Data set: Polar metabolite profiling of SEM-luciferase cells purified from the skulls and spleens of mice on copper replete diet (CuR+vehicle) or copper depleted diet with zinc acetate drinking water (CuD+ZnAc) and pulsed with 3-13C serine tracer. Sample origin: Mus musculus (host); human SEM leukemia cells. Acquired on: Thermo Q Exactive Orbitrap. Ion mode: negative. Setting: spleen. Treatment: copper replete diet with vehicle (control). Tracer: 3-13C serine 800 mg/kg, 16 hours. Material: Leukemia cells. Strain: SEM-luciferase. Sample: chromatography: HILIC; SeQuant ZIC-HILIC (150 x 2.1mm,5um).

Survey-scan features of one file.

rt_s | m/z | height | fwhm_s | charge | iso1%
623 | 304.992 | 3.4e5 | 9 | - | -
623 | 161.027 | 3.1e5 | 13 | - | -
623 | 96.973 | 2.0e5 | 9 | - | -
623 | 310.989 | 2.0e5 | 12 | - | -
623 | 459.000 | 1.9e5 | 12 | - | -
624 | 437.020 | 1.4e6 | 9 | - | -
624 | 157.012 | 1.4e6 | 13 | - | -
624 | 116.035 | 6.4e5 | 12 | - | -
624 | 483.045 | 5.4e5 | 15 | - | -
624 | 417.008 | 5.1e5 | 13 | - | -
624 | 310.116 | 3.9e5 | 6 | - | -
624 | 163.062 | 3.5e5 | 18 | - | -
624 | 261.026 | 3.1e5 | 8 | - | -
624 | 237.125 | 2.9e5 | 9 | - | -
624 | 215.068 | 1.9e5 | 6 | - | -
624 | 423.255 | 1.8e5 | 7 | - | -
625 | 115.004 | 3.9e6 | 39 | - | -
625 | 88.988 | 1.9e6 | 16 | - | -
625 | 415.038 | 1.7e6 | 16 | 1 | 16
625 | 422.994 | 9.1e5 | 12 | - | -
625 | 795.056 | 4.3e5 | 8 | - | -
625 | 156.013 | 1.4e5 | 16 | - | -
626 | 184.002 | 6.0e5 | 14 | - | -
626 | 135.037 | 5.3e5 | 22 | - | -
626 | 685.012 | 4.8e5 | 13 | - | -
626 | 153.020 | 3.5e5 | 83 | - | -
626 | 536.041 | 3.3e5 | 9 | - | -
626 | 219.969 | 2.8e5 | 18 | - | -
626 | 129.056 | 2.4e5 | 20 | - | -
626 | 294.180 | 2.2e5 | 10 | - | -
626 | 101.061 | 1.9e5 | 7 | - | -
627 | 154.004 | 5.9e5 | 59 | - | -
627 | 134.989 | 3.8e5 | 11 | - | -
627 | 284.268 | 2.9e5 | 15 | - | -
627 | 194.047 | 1.9e5 | 18 | - | -
627 | 214.986 | 1.6e5 | 10 | - | -
628 | 453.022 | 8.6e5 | 13 | - | -
628 | 111.020 | 7.2e5 | 24 | - | -
628 | 306.052 | 3.6e5 | 16 | - | -
630 | 379.034 | 4.0e6 | 21 | 1 | 10
630 | 80.965 | 1.8e6 | 93 | - | -
630 | 587.033 | 1.7e6 | 13 | 1 | 19
630 | 378.038 | 1.2e6 | 17 | - | -
630 | 197.974 | 5.9e5 | 9 | - | -
630 | 263.953 | 5.9e5 | 15 | - | -
630 | 170.010 | 3.3e5 | 20 | - | -
630 | 169.015 | 2.7e5 | 5 | - | -
630 | 327.181 | 2.2e5 | 8 | - | -
631 | 456.994 | 1.3e6 | 17 | 1 | 21
631 | 522.043 | 1.0e6 | 15 | - | -
631 | 216.951 | 5.5e5 | 7 | - | -
631 | 399.043 | 2.5e5 | 17 | - | -
631 | 438.984 | 2.4e5 | 16 | - | -
631 | 224.057 | 2.1e5 | 17 | - | -
632 | 546.504 | 3.3e6 | 10 | 2 | 50
632 | 735.984 | 1.2e6 | 17 | 1 | 55
632 | 304.983 | 1.1e6 | 18 | - | -
632 | 189.052 | 1.1e6 | 13 | - | -
632 | 368.010 | 1.0e6 | 17 | - | -
632 | 243.015 | 8.4e5 | 14 | - | -
632 | 278.953 | 4.6e5 | 15 | - | -
632 | 158.922 | 3.4e5 | 16 | - | -
632 | 91.717 | 3.4e5 | 20 | - | -
632 | 128.038 | 3.1e5 | 10 | - | -
632 | 78.960 | 2.6e5 | 13 | - | -
633 | 281.464 | 2.1e6 | 15 | - | -
633 | 158.926 | 1.6e6 | 14 | - | -
633 | 289.116 | 1.3e6 | 13 | - | -
633 | 170.958 | 9.6e5 | 18 | - | -
633 | 546.972 | 7.1e5 | 14 | - | -
633 | 195.051 | 6.4e5 | 25 | - | -
633 | 602.988 | 5.9e5 | 35 | - | -
633 | 723.917 | 5.1e5 | 8 | - | -
633 | 532.448 | 4.9e5 | 13 | - | -
633 | 800.507 | 4.8e5 | 7 | - | -
633 | 510.000 | 4.5e5 | 17 | - | -
633 | 547.968 | 3.8e5 | 15 | - | -
633 | 565.934 | 3.5e5 | 21 | - | -
633 | 477.493 | 3.4e5 | 9 | - | -
633 | 424.078 | 3.3e5 | 7 | - | -
633 | 311.063 | 2.7e5 | 16 | - | -
633 | 111.995 | 2.6e5 | 13 | - | -
633 | 112.004 | 2.6e5 | 14 | - | -
634 | 392.905 | 3.5e6 | 14 | 1 | 16
634 | 346.057 | 3.2e6 | 23 | 1 | 19
634 | 603.968 | 1.7e6 | 15 | - | -
634 | 570.966 | 1.4e6 | 16 | - | -
634 | 668.979 | 1.1e6 | 11 | 1 | 36
634 | 312.465 | 9.6e5 | 10 | - | -
634 | 573.966 | 6.0e5 | 14 | - | -
634 | 543.945 | 4.3e5 | 18 | - | -
634 | 396.973 | 4.1e5 | 22 | - | -
634 | 558.913 | 3.7e5 | 18 | - | -
634 | 365.522 | 3.6e5 | 18 | - | -
634 | 260.861 | 3.5e5 | 14 | - | -
634 | 572.965 | 3.4e5 | 17 | - | -
634 | 136.054 | 3.3e5 | 43 | - | -
634 | 448.006 | 2.3e5 | 20 | - | -
635 | 625.937 | 2.9e6 | 16 | 1 | 30
635 | 252.491 | 2.7e6 | 14 | 2 | 15
